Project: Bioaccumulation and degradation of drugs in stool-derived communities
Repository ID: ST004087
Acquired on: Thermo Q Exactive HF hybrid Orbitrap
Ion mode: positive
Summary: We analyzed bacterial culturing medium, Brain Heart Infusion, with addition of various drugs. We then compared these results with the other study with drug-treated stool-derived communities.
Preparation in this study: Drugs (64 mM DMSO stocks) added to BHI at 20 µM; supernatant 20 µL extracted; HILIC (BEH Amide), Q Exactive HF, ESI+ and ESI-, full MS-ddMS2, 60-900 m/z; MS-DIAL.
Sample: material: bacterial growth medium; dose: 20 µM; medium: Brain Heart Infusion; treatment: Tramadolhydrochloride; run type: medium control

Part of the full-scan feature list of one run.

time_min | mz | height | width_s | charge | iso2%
2.57 | 499.2875 | 3.5e5 | 6 | - | -
2.57 | 461.1701 | 3.5e5 | 2 | - | -
2.58 | 288.1067 | 4.9e6 | 2 | - | -
2.58 | 225.0983 | 4.5e6 | 2 | - | -
2.58 | 316.1367 | 3.2e6 | 3 | - | -
2.58 | 312.1531 | 3.1e6 | 2 | - | -
2.58 | 371.2289 | 2.8e6 | 2 | 1 | -
2.58 | 274.0911 | 2.0e6 | 1 | - | -
2.58 | 327.1164 | 1.7e6 | 2 | - | -
2.58 | 365.1799 | 1.6e6 | 2 | - | -
2.58 | 277.0897 | 1.6e6 | 2 | - | -
2.58 | 326.1821 | 1.4e6 | 2 | - | -
2.58 | 477.2374 | 1.1e6 | 2 | - | -
2.58 | 379.1953 | 1.1e6 | 2 | - | -
2.58 | 326.1694 | 9.6e5 | 3 | - | -
2.58 | 405.2127 | 7.8e5 | 2 | - | -
2.58 | 244.0929 | 6.4e5 | 3 | - | -
2.58 | 389.2396 | 4.0e5 | 2 | - | -
2.58 | 229.1184 | 2.3e6 | 2 | 1 | -
2.58 | 354.1644 | 2.0e6 | 2 | - | -
2.58 | 359.2292 | 1.7e6 | 2 | - | -
2.58 | 607.3064 | 1.7e6 | 2 | - | -
2.58 | 557.8189 | 1.6e6 | 2 | 2 | -
2.58 | 553.3346 | 1.5e6 | 2 | - | -
2.58 | 381.2111 | 1.3e6 | 2 | - | -
2.58 | 325.1486 | 1.3e6 | 2 | - | -
2.58 | 368.1801 | 1.0e6 | 4 | - | -
2.58 | 281.1134 | 1.0e6 | 2 | - | -
2.58 | 334.1973 | 1.0e6 | 5 | - | -
2.58 | 245.1497 | 8.4e5 | 4 | - | -
2.58 | 291.1745 | 8.3e5 | 5 | - | -
2.58 | 324.1552 | 6.9e5 | 3 | - | -
2.58 | 280.1294 | 6.8e5 | 6 | - | -
2.58 | 275.1004 | 6.3e5 | 2 | - | -
2.58 | 510.2325 | 5.9e5 | 3 | - | -
2.58 | 339.1651 | 5.6e5 | 5 | - | -
2.58 | 463.2175 | 5.2e5 | 2 | - | -
2.58 | 462.2334 | 5.0e5 | 2 | - | -
2.58 | 383.2288 | 5.0e5 | 3 | - | -
2.58 | 305.1345 | 4.9e5 | 3 | - | -
2.58 | 242.1500 | 4.8e5 | 6 | - | -
2.58 | 367.1957 | 4.4e5 | 4 | - | -
2.58 | 212.0918 | 4.4e5 | 3 | - | -
2.58 | 451.2169 | 3.7e5 | 3 | - | -
2.59 | 356.1453 | 4.3e6 | 2 | 1 | -
2.59 | 346.1975 | 4.2e6 | 2 | - | -
2.59 | 706.3746 | 4.0e6 | 2 | 1 | -
2.59 | 295.1290 | 3.7e6 | 2 | - | -
2.59 | 329.1819 | 3.0e6 | 4 | - | -
2.59 | 690.3436 | 2.4e6 | 2 | 1 | -
2.59 | 148.0968 | 2.0e6 | 3 | - | -
2.59 | 330.1297 | 1.8e6 | 2 | - | -
2.59 | 281.0743 | 1.8e6 | 2 | - | -
2.59 | 276.1443 | 1.8e6 | 3 | - | -
2.59 | 728.3051 | 1.7e6 | 3 | 1 | -
2.59 | 310.1761 | 1.7e6 | 2 | - | -
2.59 | 213.1234 | 1.7e6 | 4 | - | -
2.59 | 472.2047 | 1.6e6 | 2 | - | -
2.59 | 378.1273 | 1.4e6 | 2 | - | -
2.59 | 128.0707 | 1.4e6 | 9 | - | -
2.59 | 218.1136 | 1.0e6 | 2 | - | -
2.59 | 342.1642 | 9.6e5 | 4 | - | -
2.59 | 417.2345 | 9.5e5 | 4 | - | -
2.59 | 198.0973 | 9.2e5 | 3 | - | -
2.59 | 174.0874 | 8.9e5 | 2 | - | -
2.59 | 377.1920 | 8.3e5 | 3 | - | -
2.59 | 111.5895 | 7.6e5 | 2 | - | -
2.59 | 677.3986 | 7.5e5 | 2 | - | -
2.59 | 415.2191 | 7.5e5 | 4 | - | -
2.59 | 421.2560 | 7.4e5 | 2 | - | -
2.59 | 144.0656 | 7.0e5 | 4 | - | -
2.59 | 561.2862 | 7.0e5 | 2 | - | -
2.59 | 215.0163 | 6.9e5 | 2 | - | -
2.59 | 88.1125 | 5.9e5 | 22 | - | -
2.59 | 347.1564 | 5.9e5 | 3 | - | -
2.59 | 173.1285 | 5.9e5 | 3 | - | -
2.59 | 329.2183 | 5.7e5 | 2 | - | -
2.59 | 160.0969 | 5.6e5 | 3 | - | -
2.59 | 235.1189 | 5.1e5 | 12 | - | -
2.59 | 180.0866 | 4.6e5 | 4 | - | -
2.59 | 380.1813 | 4.2e5 | 5 | - | -
2.60 | 134.0813 | 5.0e6 | 2 | - | -
2.60 | 488.2510 | 4.8e6 | 3 | 1 | -
2.60 | 207.0799 | 3.9e6 | 2 | - | -
2.60 | 303.1663 | 3.4e6 | 3 | - | -
2.60 | 251.1061 | 3.1e6 | 2 | - | -
2.60 | 343.1977 | 2.6e6 | 12 | - | -
2.60 | 330.1661 | 2.0e6 | 2 | - | -
2.60 | 118.0653 | 1.4e6 | 4 | - | -
2.60 | 102.0552 | 1.4e6 | 2 | - | -
2.60 | 395.2028 | 1.2e6 | 3 | - | -
2.60 | 291.1550 | 1.1e6 | 3 | - | -
2.60 | 430.2661 | 1.1e6 | 2 | - | -
2.60 | 479.2978 | 9.6e5 | 2 | - | -
2.60 | 365.1924 | 9.1e5 | 3 | - | -
2.60 | 470.3337 | 8.5e5 | 2 | - | -
2.60 | 293.1132 | 8.2e5 | 2 | - | -
2.60 | 447.2597 | 7.7e5 | 2 | - | -
2.60 | 401.2393 | 6.5e5 | 4 | - | -
2.60 | 229.1294 | 6.5e5 | 2 | - | -
2.60 | 375.2241 | 6.1e5 | 5 | - | -
2.60 | 227.1390 | 6.1e5 | 3 | - | -
2.60 | 739.4356 | 6.0e5 | 2 | - | -
2.60 | 422.2141 | 5.3e5 | 2 | - | -
2.60 | 261.1634 | 4.9e5 | 2 | - | -
2.60 | 224.0918 | 4.6e5 | 2 | - | -
2.60 | 88.0761 | 4.4e5 | 4 | - | -
2.60 | 746.3718 | 4.3e5 | 2 | - | -
2.60 | 208.1808 | 3.6e5 | 3 | - | -
2.60 | 351.1764 | 2.9e6 | 4 | - | -
2.60 | 190.1074 | 2.2e6 | 3 | - | -
2.60 | 345.2133 | 2.0e6 | 3 | 1 | -
2.60 | 391.1976 | 1.9e6 | 2 | 1 | -
2.60 | 400.2189 | 1.4e6 | 6 | - | -
2.60 | 337.1609 | 1.2e6 | 3 | - | -
2.60 | 776.3459 | 1.0e6 | 2 | 1 | -
2.60 | 366.1653 | 9.8e5 | 3 | - | -
2.60 | 321.1851 | 7.6e5 | 5 | - | -
2.60 | 429.2349 | 7.5e5 | 3 | - | -
2.60 | 403.2187 | 7.3e5 | 9 | - | -
2.60 | 542.2460 | 6.8e5 | 2 | - | -
2.60 | 527.3189 | 6.2e5 | 3 | - | -
2.60 | 378.1689 | 5.8e5 | 3 | - | -
2.60 | 284.1606 | 4.4e5 | 4 | - | -
2.60 | 399.2240 | 3.9e5 | 2 | - | -
2.60 | 221.1388 | 3.7e5 | 4 | - | -
2.60 | 322.1430 | 3.6e5 | 2 | - | -
2.61 | 129.1024 | 3.8e6 | 2 | - | -
2.61 | 454.2662 | 3.1e6 | 2 | 1 | -
2.61 | 304.1867 | 2.4e6 | 3 | - | -
2.61 | 197.0895 | 2.1e6 | 2 | - | -
2.61 | 148.0427 | 1.5e6 | 2 | - | -
2.61 | 664.3282 | 1.2e6 | 2 | - | -
2.61 | 471.1890 | 1.0e6 | 3 | - | -
2.61 | 157.0972 | 9.3e5 | 2 | - | -
2.61 | 405.1800 | 6.7e5 | 2 | - | -
2.61 | 240.1342 | 5.9e5 | 3 | - | -
2.61 | 471.2561 | 5.7e5 | 3 | - | -
2.61 | 419.2445 | 3.9e5 | 2 | - | -
2.62 | 127.0504 | 3.2e6 | 2 | - | -
2.62 | 603.3138 | 2.9e6 | 5 | 1 | -
2.62 | 401.2873 | 2.6e6 | 4 | 1 | -
2.62 | 387.2715 | 2.3e6 | 2 | - | -
2.62 | 578.2491 | 2.2e6 | 2 | 1 | -
2.62 | 373.2082 | 1.3e6 | 5 | - | -
2.62 | 594.3246 | 9.0e5 | 2 | - | -
2.62 | 368.2295 | 7.8e5 | 4 | - | -
2.62 | 435.2455 | 7.4e5 | 2 | - | -
2.62 | 505.2146 | 6.8e5 | 2 | - | -
2.62 | 288.1189 | 6.6e5 | 2 | - | -
2.62 | 188.1050 | 6.4e5 | 2 | - | -
2.62 | 568.2732 | 6.2e5 | 2 | - | -
2.62 | 176.1049 | 5.4e5 | 4 | - | -
2.62 | 298.1378 | 5.3e5 | 5 | - | -
2.62 | 210.0762 | 5.1e5 | 2 | - | -
2.62 | 417.1917 | 4.7e5 | 2 | - | -
2.62 | 122.0814 | 4.6e5 | 3 | - | -
2.62 | 501.2930 | 3.8e5 | 2 | - | -
2.62 | 169.0972 | 5.0e6 | 2 | 1 | -
2.62 | 276.1555 | 4.7e6 | 5 | - | -
2.62 | 283.1271 | 4.1e6 | 3 | 1 | -
2.62 | 217.0820 | 3.9e6 | 2 | - | -
2.62 | 90.0553 | 3.2e6 | 7 | - | -
2.62 | 312.1111 | 2.8e6 | 5 | - | -
2.62 | 385.2195 | 2.8e6 | 2 | - | -
2.62 | 258.1449 | 2.7e6 | 2 | - | -
2.62 | 407.2289 | 2.4e6 | 2 | 1 | -
2.62 | 302.1712 | 2.1e6 | 3 | - | -
2.62 | 763.9137 | 2.0e6 | 3 | 2 | -
2.62 | 506.2986 | 1.8e6 | 2 | 1 | -
2.62 | 336.1588 | 1.6e6 | 2 | - | -
2.62 | 520.2977 | 1.1e6 | 2 | - | -
2.62 | 409.1822 | 1.1e6 | 2 | - | -
2.62 | 285.1446 | 1.1e6 | 4 | - | -
2.62 | 413.2394 | 1.1e6 | 4 | - | -
2.62 | 761.4361 | 1.1e6 | 4 | 2 | -
2.62 | 65.2854 | 1.0e6 | 3 | - | -
2.62 | 366.1777 | 1.0e6 | 2 | - | -
2.62 | 152.0707 | 1.0e6 | 3 | - | -
2.62 | 355.1977 | 9.6e5 | 2 | - | -
2.62 | 112.0998 | 9.5e5 | 2 | - | -
2.62 | 521.2819 | 9.5e5 | 2 | - | -
2.62 | 632.3229 | 9.5e5 | 2 | 1 | -
2.62 | 447.2444 | 9.2e5 | 4 | - | -
2.62 | 256.1294 | 8.8e5 | 2 | - | -
2.62 | 477.2195 | 8.7e5 | 2 | - | -
2.62 | 513.3031 | 8.7e5 | 2 | - | -
2.62 | 314.1346 | 8.5e5 | 2 | - | -
2.62 | 471.2202 | 8.4e5 | 2 | - | -
2.62 | 65.2865 | 8.2e5 | 3 | - | -
2.62 | 391.1825 | 7.6e5 | 2 | - | -
2.62 | 446.2612 | 6.2e5 | 4 | - | -
2.62 | 821.3857 | 5.9e5 | 2 | - | -
2.62 | 310.1399 | 5.6e5 | 3 | - | -
2.62 | 273.1446 | 5.0e5 | 11 | - | -
2.62 | 435.2716 | 4.9e5 | 6 | - | -
2.62 | 262.1416 | 4.9e5 | 2 | - | -
2.62 | 776.9276 | 4.8e5 | 2 | - | -
2.62 | 148.0605 | 4.4e5 | 4 | - | -
2.62 | 272.1244 | 4.3e5 | 2 | - | -
